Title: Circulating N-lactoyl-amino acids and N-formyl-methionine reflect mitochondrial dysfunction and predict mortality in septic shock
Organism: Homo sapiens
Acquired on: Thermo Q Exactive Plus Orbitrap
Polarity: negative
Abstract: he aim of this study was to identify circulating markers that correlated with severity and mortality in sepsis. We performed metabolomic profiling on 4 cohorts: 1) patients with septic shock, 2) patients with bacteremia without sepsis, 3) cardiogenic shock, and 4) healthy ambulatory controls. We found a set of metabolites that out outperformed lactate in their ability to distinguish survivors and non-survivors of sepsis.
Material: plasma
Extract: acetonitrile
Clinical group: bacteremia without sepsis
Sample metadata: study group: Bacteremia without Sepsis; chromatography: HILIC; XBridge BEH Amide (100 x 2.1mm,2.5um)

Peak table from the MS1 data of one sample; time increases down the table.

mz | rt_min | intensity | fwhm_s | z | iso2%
510.252 | 2.54 | 2.4e5 | 10 | 1 | -
176.984 | 2.54 | 1.9e5 | 12 | - | -
303.171 | 2.54 | 1.8e5 | 17 | - | -
74.025 | 2.54 | 1.5e5 | 10 | - | -
96.960 | 2.54 | 1.5e5 | 8 | - | -
355.168 | 2.54 | 1.4e5 | 12 | - | -
194.028 | 2.54 | 1.3e5 | 12 | - | -
108.022 | 2.54 | 1.2e5 | 16 | - | -
143.071 | 2.54 | 1.2e5 | 14 | - | -
163.043 | 2.54 | 1.1e5 | 11 | - | -
329.159 | 2.54 | 1.1e5 | 6 | - | -
341.170 | 2.54 | 9.8e4 | 8 | - | -
253.418 | 2.54 | 8.4e4 | 6 | - | -
185.012 | 2.54 | 8.3e4 | 14 | - | -
166.039 | 2.54 | 7.7e4 | 7 | - | -
180.066 | 2.54 | 7.2e4 | 12 | - | -
325.130 | 2.54 | 5.7e4 | 8 | - | -
134.973 | 2.54 | 5.2e4 | 14 | - | -
389.091 | 2.56 | 8.4e5 | 14 | 1 | -
182.028 | 2.56 | 6.1e5 | 12 | 1 | -
303.625 | 2.56 | 3.7e5 | 8 | 2 | -
311.071 | 2.56 | 3.1e5 | 25 | - | -
175.025 | 2.56 | 2.9e5 | 12 | - | -
444.275 | 2.56 | 2.7e5 | 10 | 1 | -
594.246 | 2.56 | 2.6e5 | 10 | 1 | -
494.294 | 2.56 | 2.6e5 | 11 | 1 | -
154.947 | 2.56 | 2.6e5 | 10 | - | -
324.648 | 2.56 | 2.4e5 | 6 | - | -
227.067 | 2.56 | 2.3e5 | 10 | - | -
357.183 | 2.56 | 2.0e5 | 6 | - | -
279.125 | 2.56 | 2.0e5 | 8 | - | -
323.019 | 2.56 | 1.9e5 | 14 | - | -
465.321 | 2.56 | 1.9e5 | 8 | - | -
319.140 | 2.56 | 1.9e5 | 10 | - | -
191.002 | 2.56 | 1.7e5 | 16 | - | -
79.957 | 2.56 | 1.6e5 | 10 | - | -
266.013 | 2.56 | 1.5e5 | 11 | - | -
316.133 | 2.56 | 1.4e5 | 8 | - | -
232.979 | 2.56 | 1.3e5 | 8 | - | -
272.624 | 2.56 | 1.2e5 | 10 | - | -
359.678 | 2.56 | 1.2e5 | 5 | - | -
185.045 | 2.56 | 1.2e5 | 13 | - | -
208.061 | 2.56 | 1.1e5 | 14 | - | -
395.208 | 2.56 | 1.1e5 | 10 | - | -
367.106 | 2.56 | 1.1e5 | 13 | - | -
309.207 | 2.56 | 1.1e5 | 12 | - | -
162.056 | 2.56 | 9.9e4 | 12 | - | -
305.176 | 2.56 | 8.3e4 | 10 | - | -
102.020 | 2.56 | 8.0e4 | 17 | - | -
227.129 | 2.56 | 7.7e4 | 16 | - | -
481.175 | 2.56 | 7.6e4 | 26 | - | -
437.236 | 2.56 | 7.4e4 | 10 | - | -
291.161 | 2.56 | 7.0e4 | 11 | - | -
190.051 | 2.56 | 6.8e4 | 12 | - | -
123.045 | 2.56 | 6.6e4 | 18 | - | -
242.985 | 2.56 | 6.6e4 | 91 | - | -
187.024 | 2.56 | 6.1e4 | 10 | - | -
119.017 | 2.58 | 1.0e6 | 13 | - | -
75.009 | 2.58 | 6.5e5 | 13 | - | -
73.030 | 2.58 | 6.2e5 | 90 | - | -
89.025 | 2.58 | 5.4e5 | 64 | - | -
363.165 | 2.58 | 5.1e5 | 11 | 2 | -
103.015 | 2.58 | 5.0e5 | 8 | - | -
294.131 | 2.58 | 4.3e5 | 13 | 2 | -
76.970 | 2.58 | 4.3e5 | 11 | - | -
296.096 | 2.58 | 4.2e5 | 12 | 1 | -
283.264 | 2.58 | 4.1e5 | 13 | 1 | -
253.108 | 2.58 | 4.1e5 | 8 | - | -
263.628 | 2.58 | 4.1e5 | 10 | 2 | -
319.191 | 2.58 | 3.7e5 | 10 | 1 | -
344.654 | 2.58 | 3.6e5 | 8 | 2 | -
274.039 | 2.58 | 3.5e5 | 8 | - | -
283.191 | 2.58 | 3.5e5 | 13 | - | -
262.620 | 2.58 | 3.3e5 | 11 | 2 | -
280.622 | 2.58 | 3.2e5 | 8 | 2 | -
287.087 | 2.58 | 3.0e5 | 7 | - | -
295.112 | 2.58 | 3.0e5 | 11 | 2 | -
138.986 | 2.58 | 2.7e5 | 13 | - | -
293.176 | 2.58 | 2.6e5 | 13 | - | -
226.054 | 2.58 | 2.6e5 | 12 | - | -
336.159 | 2.58 | 2.4e5 | 7 | - | -
265.108 | 2.58 | 2.3e5 | 8 | - | -
265.144 | 2.58 | 2.3e5 | 11 | - | -
469.171 | 2.58 | 2.2e5 | 12 | - | -
407.280 | 2.58 | 2.1e5 | 11 | - | -
349.167 | 2.58 | 2.0e5 | 11 | 2 | -
173.957 | 2.58 | 1.9e5 | 10 | - | -
181.087 | 2.58 | 1.8e5 | 10 | - | -
218.030 | 2.58 | 1.7e5 | 14 | - | -
314.129 | 2.58 | 1.7e5 | 11 | 2 | -
511.218 | 2.58 | 1.7e5 | 12 | - | -
199.097 | 2.58 | 1.7e5 | 13 | - | -
179.038 | 2.58 | 1.6e5 | 61 | - | -
158.950 | 2.58 | 1.5e5 | 12 | - | -
232.925 | 2.58 | 1.5e5 | 6 | - | -
200.067 | 2.58 | 1.5e5 | 8 | - | -
184.000 | 2.58 | 1.5e5 | 12 | - | -
343.140 | 2.58 | 1.4e5 | 16 | - | -
314.097 | 2.58 | 1.4e5 | 8 | - | -
325.050 | 2.58 | 1.4e5 | 22 | - | -
263.150 | 2.58 | 1.4e5 | 8 | - | -
270.636 | 2.58 | 1.3e5 | 6 | - | -
261.612 | 2.58 | 1.2e5 | 7 | - | -
260.089 | 2.58 | 1.2e5 | 8 | - | -
347.664 | 2.58 | 1.2e5 | 10 | - | -
179.035 | 2.58 | 1.2e5 | 10 | - | -
174.955 | 2.58 | 1.2e5 | 10 | - | -
195.114 | 2.58 | 1.2e5 | 12 | - | -
350.175 | 2.58 | 1.1e5 | 10 | - | -
97.030 | 2.58 | 1.1e5 | 17 | - | -
362.157 | 2.58 | 1.1e5 | 10 | - | -
531.274 | 2.58 | 1.1e5 | 7 | - | -
162.023 | 2.58 | 1.1e5 | 12 | - | -
509.198 | 2.58 | 1.1e5 | 12 | - | -
254.961 | 2.58 | 1.0e5 | 10 | - | -
200.986 | 2.58 | 1.0e5 | 13 | - | -
185.082 | 2.58 | 8.8e4 | 10 | - | -
529.205 | 2.58 | 8.3e4 | 12 | - | -
136.040 | 2.58 | 8.0e4 | 19 | - | -
166.984 | 2.58 | 8.0e4 | 16 | - | -
311.223 | 2.58 | 8.0e4 | 12 | - | -
156.001 | 2.58 | 7.8e4 | 24 | - | -
499.291 | 2.58 | 7.7e4 | 14 | - | -
223.020 | 2.58 | 6.7e4 | 6 | - | -
269.139 | 2.58 | 6.7e4 | 6 | - | -
169.087 | 2.58 | 6.6e4 | 14 | - | -
186.077 | 2.58 | 6.6e4 | 8 | - | -
297.059 | 2.58 | 6.4e4 | 11 | - | -
323.124 | 2.58 | 6.3e4 | 10 | - | -
275.023 | 2.58 | 6.1e4 | 23 | - | -
224.056 | 2.58 | 5.8e4 | 10 | - | -
187.061 | 2.58 | 5.7e4 | 19 | - | -
117.812 | 2.58 | 5.7e4 | 7 | - | -
220.976 | 2.58 | 5.2e4 | 7 | - | -
192.067 | 2.60 | 9.3e5 | 13 | 1 | 9
202.108 | 2.60 | 6.5e5 | 14 | - | -
230.049 | 2.60 | 5.9e5 | 11 | 1 | -
179.071 | 2.60 | 4.6e5 | 10 | - | -
493.224 | 2.60 | 4.3e5 | 14 | 1 | -
209.045 | 2.60 | 3.8e5 | 12 | - | -
530.310 | 2.60 | 3.8e5 | 10 | 1 | -
455.248 | 2.60 | 3.5e5 | 12 | 1 | -
196.994 | 2.60 | 3.2e5 | 10 | - | -
448.333 | 2.60 | 2.7e5 | 12 | - | -
285.207 | 2.60 | 2.6e5 | 14 | 1 | -
166.051 | 2.60 | 2.5e5 | 12 | - | -
242.013 | 2.60 | 2.2e5 | 16 | - | -
255.765 | 2.60 | 2.0e5 | 11 | - | -
358.087 | 2.60 | 1.9e5 | 11 | - | -
117.929 | 2.60 | 1.8e5 | 17 | - | -
565.302 | 2.60 | 1.7e5 | 14 | 1 | -
95.980 | 2.60 | 1.7e5 | 12 | - | -
513.778 | 2.60 | 1.6e5 | 10 | - | -
99.007 | 2.60 | 1.6e5 | 25 | - | -
87.004 | 2.60 | 1.6e5 | 7 | - | -
172.098 | 2.60 | 1.5e5 | 12 | - | -
283.111 | 2.60 | 1.4e5 | 7 | - | -
405.264 | 2.60 | 1.4e5 | 13 | - | -
245.093 | 2.60 | 1.4e5 | 8 | - | -
203.129 | 2.60 | 1.3e5 | 12 | - | -
189.113 | 2.60 | 1.3e5 | 10 | - | -
96.978 | 2.60 | 1.3e5 | 8 | - | -
159.066 | 2.60 | 1.3e5 | 13 | - | -
127.999 | 2.60 | 1.1e5 | 17 | - | -
327.154 | 2.60 | 1.1e5 | 11 | - | -
182.032 | 2.60 | 1.1e5 | 16 | - | -
288.055 | 2.60 | 1.1e5 | 8 | - | -
181.009 | 2.60 | 1.0e5 | 11 | - | -
253.615 | 2.60 | 9.8e4 | 11 | - | -
297.207 | 2.60 | 9.3e4 | 13 | - | -
307.191 | 2.60 | 8.7e4 | 11 | - | -
601.232 | 2.60 | 8.5e4 | 22 | - | -
199.007 | 2.60 | 8.4e4 | 17 | - | -
653.390 | 2.60 | 7.5e4 | 11 | - | -
197.082 | 2.60 | 7.2e4 | 8 | - | -
552.292 | 2.60 | 7.1e4 | 10 | - | -
277.644 | 2.60 | 6.7e4 | 6 | - | -
132.868 | 2.60 | 5.1e4 | 17 | - | -
196.007 | 2.60 | 4.5e4 | 19 | - | -
143.035 | 2.62 | 6.0e5 | 14 | - | -
669.318 | 2.62 | 2.7e5 | 11 | - | -
470.289 | 2.62 | 2.6e5 | 36 | 1 | -
85.030 | 2.62 | 2.4e5 | 22 | - | -
90.016 | 2.62 | 2.3e5 | 5 | - | -
157.050 | 2.62 | 2.1e5 | 16 | - | -
275.104 | 2.62 | 2.0e5 | 12 | - | -
88.004 | 2.62 | 1.7e5 | 13 | - | -
106.059 | 2.62 | 1.5e5 | 12 | - | -
115.944 | 2.62 | 1.5e5 | 8 | - | -
89.990 | 2.62 | 1.3e5 | 10 | - | -
154.051 | 2.62 | 1.2e5 | 12 | - | -
99.045 | 2.62 | 1.2e5 | 21 | - | -
344.157 | 2.62 | 1.1e5 | 10 | - | -
71.050 | 2.62 | 1.0e5 | 36 | - | -
219.124 | 2.62 | 9.8e4 | 12 | - | -
183.060 | 2.62 | 9.6e4 | 17 | - | -
295.807 | 2.62 | 8.5e4 | 22 | - | -
154.062 | 2.62 | 8.4e4 | 13 | - | -
161.082 | 2.62 | 8.1e4 | 19 | - | -
187.097 | 2.62 | 7.6e4 | 18 | - | -
